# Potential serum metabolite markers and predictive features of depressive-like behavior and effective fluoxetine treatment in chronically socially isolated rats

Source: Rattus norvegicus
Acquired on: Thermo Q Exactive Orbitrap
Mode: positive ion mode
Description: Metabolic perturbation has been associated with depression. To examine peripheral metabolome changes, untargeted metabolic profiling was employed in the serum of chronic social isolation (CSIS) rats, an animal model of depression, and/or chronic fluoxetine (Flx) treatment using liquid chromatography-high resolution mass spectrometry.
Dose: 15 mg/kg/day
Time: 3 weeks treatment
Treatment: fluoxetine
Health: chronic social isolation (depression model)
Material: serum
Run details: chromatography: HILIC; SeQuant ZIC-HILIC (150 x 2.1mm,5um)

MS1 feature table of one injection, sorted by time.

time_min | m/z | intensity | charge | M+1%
26.87 | 238.111 | 5.6e4 | - | -
26.93 | 84.057 | 5.0e5 | - | -
26.93 | 88.039 | 4.3e5 | - | -
26.93 | 162.112 | 6.8e4 | - | -
26.98 | 88.076 | 7.1e5 | - | -
26.98 | 64.016 | 6.1e5 | - | -
26.98 | 74.060 | 3.0e5 | - | -
26.98 | 106.052 | 5.2e4 | - | -
26.98 | 83.080 | 4.4e4 | - | -
26.98 | 165.925 | 3.0e4 | - | -
26.98 | 304.174 | 2.0e4 | - | -
27.04 | 61.040 | 1.2e6 | - | -
27.04 | 118.086 | 1.1e6 | - | -
27.04 | 105.042 | 7.4e5 | - | -
27.04 | 84.081 | 5.5e5 | - | -
27.04 | 130.086 | 3.7e5 | - | -
27.04 | 108.068 | 3.4e5 | - | -
27.04 | 256.175 | 2.7e4 | - | -
27.04 | 146.117 | 2.6e4 | - | -
27.04 | 221.185 | 2.3e4 | - | -
27.04 | 100.079 | 2.3e4 | - | -
27.04 | 92.110 | 2.0e4 | - | -
27.09 | 60.045 | 3.7e5 | - | -
27.09 | 66.034 | 1.2e5 | - | -
27.09 | 235.089 | 3.6e4 | - | -
27.15 | 224.011 | 1.4e6 | - | -
27.15 | 180.021 | 9.3e5 | - | -
27.15 | 139.988 | 7.6e5 | - | -
27.15 | 64.016 | 7.3e5 | - | -
27.15 | 196.016 | 6.3e5 | - | -
27.15 | 180.989 | 5.5e5 | - | -
27.15 | 181.014 | 5.0e5 | - | -
27.15 | 223.988 | 4.5e5 | - | -
27.15 | 141.958 | 4.1e5 | - | -
27.15 | 157.006 | 4.0e5 | - | -
27.15 | 169.977 | 3.5e5 | - | -
27.15 | 181.988 | 3.2e5 | 1 | 16
27.15 | 141.983 | 2.9e5 | - | -
27.15 | 226.012 | 2.5e5 | - | -
27.15 | 153.011 | 2.1e5 | - | -
27.15 | 186.981 | 2.0e5 | - | -
27.15 | 354.931 | 1.9e5 | - | -
27.15 | 137.987 | 1.9e5 | - | -
27.15 | 195.993 | 1.7e5 | - | -
27.15 | 128.950 | 1.7e5 | - | -
27.15 | 113.963 | 1.6e5 | - | -
27.15 | 201.991 | 1.6e5 | - | -
27.15 | 103.955 | 1.6e5 | - | -
27.15 | 131.533 | 1.6e5 | - | -
27.15 | 137.000 | 1.4e5 | - | -
27.15 | 155.973 | 1.4e5 | - | -
27.15 | 200.996 | 1.2e5 | - | -
27.15 | 195.005 | 1.2e5 | - | -
27.15 | 228.007 | 9.2e4 | - | -
27.15 | 105.953 | 8.1e4 | - | -
27.15 | 216.006 | 3.9e4 | - | -
27.15 | 243.017 | 2.6e4 | - | -
27.15 | 174.953 | 2.2e4 | - | -
27.20 | 84.057 | 4.6e5 | - | -
27.31 | 60.045 | 3.8e5 | - | -
27.31 | 141.113 | 1.8e5 | - | -
27.37 | 74.060 | 2.1e5 | - | -
27.37 | 83.052 | 1.2e5 | - | -
27.42 | 83.058 | 5.5e5 | - | -
27.48 | 81.043 | 6.3e4 | - | -
27.48 | 106.052 | 5.5e4 | - | -
27.48 | 100.072 | 2.9e4 | - | -
27.70 | 123.055 | 3.8e5 | - | -
27.70 | 72.081 | 2.1e5 | - | -
27.70 | 83.040 | 8.0e4 | - | -
27.70 | 68.050 | 2.9e4 | - | -
27.70 | 104.110 | 2.2e4 | - | -
27.70 | 135.079 | 1.9e4 | - | -
27.76 | 64.016 | 4.8e5 | - | -
27.76 | 108.068 | 3.9e5 | - | -
27.76 | 83.080 | 7.3e4 | - | -
27.76 | 96.057 | 3.2e4 | - | -
27.76 | 121.072 | 2.3e4 | - | -
27.81 | 84.057 | 6.7e5 | - | -
27.81 | 83.068 | 8.7e4 | - | -
27.81 | 223.106 | 2.1e4 | - | -
27.87 | 61.040 | 1.6e6 | - | -
27.87 | 118.086 | 1.2e6 | - | -
27.87 | 123.085 | 9.7e5 | - | -
27.87 | 130.086 | 4.0e5 | - | -
27.87 | 79.029 | 3.6e5 | - | -
27.87 | 72.081 | 2.0e5 | - | -
27.87 | 128.070 | 1.4e5 | - | -
27.87 | 60.056 | 1.3e5 | - | -
27.87 | 66.034 | 1.3e5 | - | -
27.87 | 129.102 | 5.7e4 | - | -
27.87 | 100.072 | 3.3e4 | - | -
27.87 | 105.104 | 2.1e4 | - | -
27.92 | 67.042 | 2.4e5 | - | -
27.92 | 87.100 | 3.3e4 | - | -
27.98 | 61.040 | 1.5e6 | - | -
27.98 | 103.095 | 1.9e4 | - | -
28.20 | 89.042 | 2.3e4 | - | -
28.26 | 74.096 | 6.3e5 | - | -
28.26 | 82.048 | 3.2e5 | - | -
28.26 | 83.078 | 5.9e4 | - | -
28.26 | 82.053 | 5.6e4 | - | -
28.26 | 100.079 | 3.5e4 | - | -
28.26 | 61.048 | 3.4e4 | - | -
28.26 | 131.533 | 3.2e4 | - | -
28.26 | 199.975 | 2.5e4 | - | -
28.26 | 79.990 | 2.2e4 | - | -
28.31 | 83.041 | 5.3e4 | - | -
28.31 | 822.751 | 1.9e4 | - | -
28.31 | 109.521 | 1.9e4 | - | -
28.37 | 124.089 | 5.5e4 | - | -
28.43 | 118.086 | 1.2e6 | - | -
28.43 | 342.336 | 5.3e5 | 1 | 23
28.43 | 366.336 | 3.6e5 | - | -
28.43 | 370.367 | 2.7e5 | - | -
28.43 | 390.336 | 2.2e5 | 1 | 27
28.43 | 340.320 | 2.8e4 | - | -
28.43 | 414.335 | 2.6e4 | - | -
28.43 | 283.262 | 2.0e4 | - | -
28.48 | 84.081 | 6.9e5 | 1 | 5
28.48 | 130.086 | 4.4e5 | - | -
28.48 | 83.069 | 1.2e5 | - | -
28.48 | 174.127 | 7.4e4 | - | -
28.48 | 172.956 | 6.6e4 | - | -
28.48 | 83.082 | 6.4e4 | - | -
28.48 | 81.042 | 4.8e4 | - | -
28.48 | 129.138 | 2.7e4 | - | -
28.48 | 232.912 | 1.9e4 | - | -
28.54 | 110.020 | 3.2e5 | - | -
28.54 | 83.049 | 7.3e4 | - | -
28.54 | 133.063 | 3.0e4 | - | -
28.54 | 83.045 | 2.8e4 | - | -
28.54 | 110.521 | 2.8e4 | - | -
28.54 | 111.020 | 2.6e4 | - | -
28.59 | 127.039 | 3.9e4 | - | -
28.59 | 85.039 | 2.5e4 | - | -
28.59 | 241.001 | 2.5e4 | - | -
28.59 | 105.044 | 2.2e4 | - | -
28.65 | 83.080 | 6.4e4 | - | -
28.71 | 60.045 | 1.3e6 | - | -
28.71 | 101.079 | 8.7e5 | 1 | 3
28.71 | 123.085 | 8.1e5 | 1 | 8
28.71 | 74.096 | 7.7e5 | - | -
28.71 | 114.055 | 1.6e5 | - | -
28.71 | 100.072 | 1.1e5 | - | -
28.71 | 100.079 | 1.1e5 | - | -
28.71 | 85.084 | 5.4e4 | - | -
28.71 | 240.105 | 4.7e4 | - | -
28.71 | 141.102 | 4.1e4 | - | -
28.71 | 110.522 | 3.5e4 | - | -
28.71 | 208.060 | 3.4e4 | - | -
28.71 | 109.022 | 2.8e4 | - | -
28.71 | 200.128 | 2.5e4 | - | -
28.71 | 130.533 | 2.5e4 | - | -
28.71 | 239.096 | 2.2e4 | - | -
28.71 | 195.087 | 2.1e4 | - | -
28.76 | 84.057 | 8.4e5 | - | -
28.76 | 102.066 | 4.6e5 | - | -
28.76 | 74.060 | 1.8e5 | - | -
28.76 | 101.071 | 1.5e5 | - | -
28.76 | 128.107 | 1.3e5 | - | -
28.76 | 213.982 | 1.1e5 | - | -
28.76 | 182.009 | 4.3e4 | - | -
28.76 | 106.052 | 3.3e4 | - | -
28.76 | 215.979 | 3.3e4 | - | -
28.76 | 191.962 | 3.1e4 | - | -
28.76 | 232.988 | 3.0e4 | - | -
28.76 | 810.596 | 2.9e4 | - | -
28.76 | 117.102 | 2.6e4 | - | -
28.76 | 115.094 | 2.3e4 | - | -
28.82 | 72.081 | 2.3e5 | - | -
28.82 | 100.072 | 1.0e5 | - | -
28.82 | 174.953 | 2.7e4 | - | -
28.82 | 256.263 | 2.2e4 | - | -
28.82 | 238.086 | 2.2e4 | - | -
28.82 | 782.565 | 2.1e4 | - | -
28.82 | 784.580 | 1.9e4 | - | -
28.87 | 130.086 | 4.5e5 | - | -
28.87 | 83.067 | 8.6e4 | - | -
28.87 | 62.037 | 3.0e4 | - | -
28.93 | 758.566 | 3.4e4 | - | -
28.98 | 83.069 | 1.1e5 | - | -
29.04 | 62.043 | 3.8e4 | - | -
29.10 | 118.086 | 1.1e6 | - | -
29.10 | 86.096 | 5.8e5 | 1 | 5
29.10 | 88.039 | 5.8e5 | - | -
29.10 | 67.042 | 1.9e5 | - | -
29.10 | 83.052 | 1.4e5 | - | -
29.10 | 368.352 | 1.2e5 | 1 | 25
29.10 | 367.339 | 7.4e4 | - | -
29.10 | 371.370 | 7.3e4 | - | -
29.10 | 786.597 | 3.3e4 | - | -
29.10 | 133.063 | 2.5e4 | - | -
29.10 | 130.050 | 2.3e4 | - | -
29.10 | 382.330 | 2.3e4 | - | -
29.10 | 414.335 | 2.3e4 | - | -
29.10 | 282.278 | 2.0e4 | - | -
29.10 | 73.084 | 2.0e4 | - | -
29.10 | 157.006 | 2.0e4 | - | -
29.15 | 83.071 | 7.3e4 | - | -
29.15 | 83.080 | 7.2e4 | - | -
29.15 | 106.052 | 4.0e4 | - | -
29.15 | 83.073 | 2.6e4 | - | -
29.15 | 230.915 | 2.4e4 | - | -
29.15 | 184.933 | 2.1e4 | - | -
29.21 | 145.049 | 1.2e5 | - | -
29.21 | 127.039 | 5.5e4 | - | -
29.21 | 124.089 | 4.1e4 | - | -
29.27 | 83.040 | 6.0e4 | - | -
29.27 | 136.021 | 2.0e4 | - | -
29.38 | 84.057 | 6.6e5 | - | -
29.38 | 124.089 | 3.1e4 | - | -
29.43 | 118.086 | 9.7e5 | - | -
29.43 | 83.080 | 6.5e4 | - | -
29.43 | 83.040 | 5.4e4 | - | -
29.66 | 83.069 | 1.1e5 | - | -
29.66 | 133.063 | 2.1e4 | - | -
29.72 | 88.039 | 5.2e5 | - | -
29.72 | 64.016 | 2.3e5 | - | -
29.72 | 72.081 | 1.7e5 | - | -
29.78 | 106.052 | 4.3e4 | - | -
29.83 | 64.016 | 2.4e5 | - | -
29.89 | 83.039 | 4.9e4 | - | -
30.06 | 124.089 | 2.1e4 | - | -
30.06 | 133.063 | 2.1e4 | - | -
30.12 | 84.057 | 4.6e5 | - | -
30.12 | 108.068 | 3.8e5 | - | -
30.12 | 66.034 | 8.8e4 | - | -
30.18 | 88.039 | 5.9e5 | - | -
30.18 | 83.081 | 4.1e4 | - | -
30.29 | 60.045 | 4.2e5 | - | -
30.29 | 108.068 | 3.6e5 | - | -
30.29 | 64.016 | 1.9e5 | - | -
30.53 | 60.045 | 4.1e5 | - | -
30.53 | 81.042 | 4.7e4 | - | -
30.59 | 61.040 | 9.7e5 | - | -
30.59 | 124.089 | 2.1e4 | - | -
30.64 | 83.056 | 1.2e5 | - | -
30.70 | 74.096 | 2.5e5 | - | -
30.82 | 82.048 | 2.3e5 | - | -
30.82 | 83.080 | 4.1e4 | - | -
30.88 | 74.096 | 3.5e5 | - | -
30.88 | 83.068 | 5.6e4 | - | -
31.06 | 64.016 | 2.1e5 | - | -
31.06 | 83.052 | 7.0e4 | - | -
31.06 | 83.081 | 3.2e4 | - | -
31.06 | 83.041 | 2.8e4 | - | -
31.23 | 104.107 | 1.3e6 | - | -
31.23 | 61.040 | 9.3e5 | - | -
31.23 | 60.045 | 4.2e5 | - | -
31.23 | 84.057 | 4.0e5 | - | -
31.23 | 108.068 | 3.6e5 | - | -
31.23 | 369.355 | 3.5e4 | - | -
31.23 | 124.088 | 2.2e4 | - | -
31.23 | 414.336 | 2.1e4 | - | -
31.35 | 83.070 | 4.2e4 | - | -
31.41 | 118.086 | 8.3e5 | - | -
31.41 | 79.990 | 2.1e4 | - | -
31.47 | 116.070 | 6.4e5 | - | -
31.47 | 130.086 | 4.3e5 | - | -
31.47 | 133.063 | 2.0e4 | - | -
31.59 | 83.069 | 6.2e4 | - | -
31.76 | 84.057 | 3.7e5 | - | -
31.76 | 83.041 | 3.5e4 | - | -
31.94 | 108.068 | 3.4e5 | - | -
32.00 | 95.058 | 3.6e4 | - | -
32.00 | 217.104 | 3.5e4 | - | -
32.00 | 133.063 | 2.0e4 | - | -
32.06 | 61.040 | 1.0e6 | - | -
32.06 | 84.057 | 4.6e5 | - | -
32.06 | 64.016 | 2.3e5 | - | -
32.06 | 67.042 | 1.4e5 | - | -
32.06 | 141.102 | 2.4e4 | - | -
32.11 | 118.086 | 9.1e5 | - | -
32.11 | 74.096 | 3.8e5 | - | -
32.11 | 108.068 | 3.7e5 | - | -
32.11 | 72.081 | 1.8e5 | - | -
32.11 | 124.089 | 2.9e4 | - | -
32.17 | 98.060 | 2.6e5 | - | -
32.29 | 74.096 | 3.0e5 | - | -
32.29 | 83.040 | 4.1e4 | - | -
32.35 | 84.057 | 4.0e5 | - | -
32.35 | 100.072 | 2.8e4 | - | -
32.41 | 83.080 | 3.2e4 | - | -
32.47 | 83.040 | 3.3e4 | - | -
32.52 | 61.040 | 1.1e6 | - | -
32.52 | 118.086 | 9.1e5 | - | -
32.52 | 108.068 | 3.7e5 | - | -
32.52 | 74.096 | 3.7e5 | - | -
32.70 | 96.057 | 1.9e4 | - | -
32.76 | 146.980 | 8.8e5 | - | -
32.76 | 82.048 | 2.7e5 | - | -
32.82 | 60.045 | 4.9e5 | - | -
32.82 | 105.110 | 7.5e4 | - | -
32.82 | 83.071 | 2.5e4 | - | -
